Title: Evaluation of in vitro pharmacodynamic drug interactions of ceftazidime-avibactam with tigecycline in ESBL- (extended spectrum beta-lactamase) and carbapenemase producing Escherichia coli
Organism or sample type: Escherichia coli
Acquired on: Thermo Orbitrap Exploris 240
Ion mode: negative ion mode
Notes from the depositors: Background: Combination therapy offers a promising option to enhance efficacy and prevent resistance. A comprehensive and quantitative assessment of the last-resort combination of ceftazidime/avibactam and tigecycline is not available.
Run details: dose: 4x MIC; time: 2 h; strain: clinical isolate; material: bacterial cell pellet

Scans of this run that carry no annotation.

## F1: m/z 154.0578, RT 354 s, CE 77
strong (>30%): 47.9995
weak (<5%): 78.0460 89.8822 101.0217 154.0577

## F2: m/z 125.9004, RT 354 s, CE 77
strong (>30%): 125.9001
medium (5-30%): 106.7381
weak (<5%): 80.7228 88.6062

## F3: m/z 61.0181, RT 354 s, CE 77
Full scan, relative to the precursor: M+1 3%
strong (>30%): 61.0182

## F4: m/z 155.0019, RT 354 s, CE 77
strong (>30%): 53.3228 55.2075 73.3372 97.4809 114.3121

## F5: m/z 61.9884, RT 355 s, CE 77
strong (>30%): 61.9885
medium (5-30%): 45.9935

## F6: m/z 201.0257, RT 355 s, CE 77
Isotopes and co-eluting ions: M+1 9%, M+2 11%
strong (>30%): 59.0139
medium (5-30%): 157.0358
weak (<5%): 65.0697 159.0159 201.0257

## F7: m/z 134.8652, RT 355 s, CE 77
strong (>30%): 134.8656
weak (<5%): 134.9084

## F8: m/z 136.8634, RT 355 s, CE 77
strong (>30%): 136.8630
weak (<5%): 95.1231 108.0451

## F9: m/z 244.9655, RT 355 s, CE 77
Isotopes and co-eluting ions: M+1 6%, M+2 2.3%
strong (>30%): 59.0139
medium (5-30%): 206.7136 216.1316 242.8955

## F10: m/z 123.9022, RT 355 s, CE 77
strong (>30%): 123.9023
weak (<5%): 41.0145 42.1813 47.2870 50.4798 73.1762 106.5497

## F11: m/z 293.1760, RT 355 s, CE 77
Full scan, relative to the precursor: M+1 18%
strong (>30%): 220.1469 221.1551 236.1056
medium (5-30%): 71.0140 192.1163 193.1605 249.1872
weak (<5%): 140.8197 162.0696 293.1801

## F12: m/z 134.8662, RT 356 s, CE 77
strong (>30%): 134.8656
weak (<5%): 49.0009 106.0955

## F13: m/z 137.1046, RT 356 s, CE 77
strong (>30%): 137.1048
weak (<5%): 59.0138 88.0801

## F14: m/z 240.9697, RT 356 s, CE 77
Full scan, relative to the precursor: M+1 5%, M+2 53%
strong (>30%): 59.0139
weak (<5%): 165.1396 179.8325

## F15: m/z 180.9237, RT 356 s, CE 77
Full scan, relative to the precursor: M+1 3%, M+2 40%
strong (>30%): 83.0253
medium (5-30%): 41.0146 112.9228 180.9240
weak (<5%): 92.9771

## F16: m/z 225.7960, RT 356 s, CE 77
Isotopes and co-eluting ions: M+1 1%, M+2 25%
strong (>30%): 125.9000
medium (5-30%): 123.9023 127.8974 225.7963
weak (<5%): 85.9273 108.8487 202.8411

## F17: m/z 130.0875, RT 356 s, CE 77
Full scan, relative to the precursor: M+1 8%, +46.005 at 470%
strong (>30%): 130.0876
weak (<5%): 130.0414

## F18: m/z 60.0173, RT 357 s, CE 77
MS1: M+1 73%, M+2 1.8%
strong (>30%): 60.0173

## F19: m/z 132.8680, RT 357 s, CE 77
strong (>30%): 132.8681
weak (<5%): 45.0519

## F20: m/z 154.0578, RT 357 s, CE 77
strong (>30%): 47.9995
weak (<5%): 42.9329 43.9489 154.0588

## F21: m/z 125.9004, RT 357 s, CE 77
strong (>30%): 125.9001
weak (<5%): 49.1903 57.0431 71.4555 72.7226

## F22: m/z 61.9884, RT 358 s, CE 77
strong (>30%): 61.9885
medium (5-30%): 45.9935

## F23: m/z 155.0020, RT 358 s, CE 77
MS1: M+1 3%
strong (>30%): 52.5651 59.8265 59.9185 66.3576 90.3091 94.1823 95.5921 149.6504

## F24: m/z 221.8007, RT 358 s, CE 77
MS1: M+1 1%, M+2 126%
strong (>30%): 123.9023
medium (5-30%): 221.8015
weak (<5%): 61.9885 95.9455 127.0380 132.8689

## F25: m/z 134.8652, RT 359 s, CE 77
strong (>30%): 134.8656
weak (<5%): 134.8388

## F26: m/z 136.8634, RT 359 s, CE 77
strong (>30%): 136.8631
weak (<5%): 62.0522

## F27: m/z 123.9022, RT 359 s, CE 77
strong (>30%): 123.9023
weak (<5%): 44.2069 57.4389 89.9189

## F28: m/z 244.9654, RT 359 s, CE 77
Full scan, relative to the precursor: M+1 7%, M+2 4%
strong (>30%): 59.0139
medium (5-30%): 75.9387 108.8557 237.8209

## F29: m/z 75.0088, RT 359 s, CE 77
strong (>30%): 75.0087
medium (5-30%): 40.9851 59.1960

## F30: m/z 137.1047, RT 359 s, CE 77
strong (>30%): 137.1048
weak (<5%): 40.0673 46.0016 48.8964 65.9107

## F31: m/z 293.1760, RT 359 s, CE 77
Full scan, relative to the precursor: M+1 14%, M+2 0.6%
strong (>30%): 220.1473 221.1549 236.1056
medium (5-30%): 71.0140 192.1157 193.1617
weak (<5%): 109.0755 177.0938 220.9884

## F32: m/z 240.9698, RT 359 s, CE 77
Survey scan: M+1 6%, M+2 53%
strong (>30%): 59.0139
weak (<5%): 58.7373 75.7353 113.1491 198.5349 207.5071

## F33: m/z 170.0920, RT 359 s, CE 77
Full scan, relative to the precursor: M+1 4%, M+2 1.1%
strong (>30%): 153.0657 170.0922
medium (5-30%): 72.0094 97.0757 109.0762

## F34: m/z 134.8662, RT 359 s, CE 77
strong (>30%): 134.8656
weak (<5%): 134.9083

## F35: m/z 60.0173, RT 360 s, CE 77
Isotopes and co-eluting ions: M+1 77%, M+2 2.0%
strong (>30%): 60.0173

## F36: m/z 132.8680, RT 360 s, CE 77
strong (>30%): 132.8681
weak (<5%): 132.8418

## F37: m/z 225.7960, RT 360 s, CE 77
strong (>30%): 125.9000
medium (5-30%): 123.9022 127.8975 225.7965
weak (<5%): 58.0649 146.1814 148.9568

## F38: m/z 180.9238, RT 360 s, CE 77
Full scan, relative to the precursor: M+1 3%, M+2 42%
strong (>30%): 83.0252
medium (5-30%): 41.0146 112.9231 142.9762 180.9236

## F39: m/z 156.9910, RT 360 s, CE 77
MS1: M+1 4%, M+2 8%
strong (>30%): 59.0139
medium (5-30%): 51.0775 73.8957 112.9227

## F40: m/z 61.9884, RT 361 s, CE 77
strong (>30%): 61.9885
medium (5-30%): 45.9935

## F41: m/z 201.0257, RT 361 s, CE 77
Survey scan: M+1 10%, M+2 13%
strong (>30%): 59.0139
medium (5-30%): 157.0355 201.0257

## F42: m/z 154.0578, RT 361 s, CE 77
strong (>30%): 47.9995
weak (<5%): 40.2766 42.2165 46.0842 51.2311 68.2333 72.3639 73.4754 154.0582

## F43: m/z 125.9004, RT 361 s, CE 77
strong (>30%): 125.9000
weak (<5%): 50.9710 51.9297 55.9774

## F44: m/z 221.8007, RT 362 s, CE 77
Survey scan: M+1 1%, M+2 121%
strong (>30%): 123.9022
medium (5-30%): 221.8007
weak (<5%): 61.9885

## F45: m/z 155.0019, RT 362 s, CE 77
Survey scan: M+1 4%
strong (>30%): 62.2565 64.6770 64.7098 72.8060 101.6375

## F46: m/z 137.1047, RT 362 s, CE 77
strong (>30%): 137.1048
weak (<5%): 79.1037 90.0959 93.0348

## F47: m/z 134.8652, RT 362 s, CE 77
strong (>30%): 134.8656
weak (<5%): 134.8391

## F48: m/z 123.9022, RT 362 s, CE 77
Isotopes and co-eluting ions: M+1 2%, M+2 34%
strong (>30%): 123.9023
weak (<5%): 45.0704 50.9768 72.0441

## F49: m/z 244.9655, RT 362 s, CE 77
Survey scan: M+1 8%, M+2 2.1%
strong (>30%): 59.0139
medium (5-30%): 52.3809 76.5629 196.9388

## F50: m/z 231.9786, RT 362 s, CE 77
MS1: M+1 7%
strong (>30%): 59.0140
medium (5-30%): 62.5094 111.1858 211.4663

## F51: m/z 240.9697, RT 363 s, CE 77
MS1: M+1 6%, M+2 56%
strong (>30%): 59.0139
weak (<5%): 99.0987 220.2396
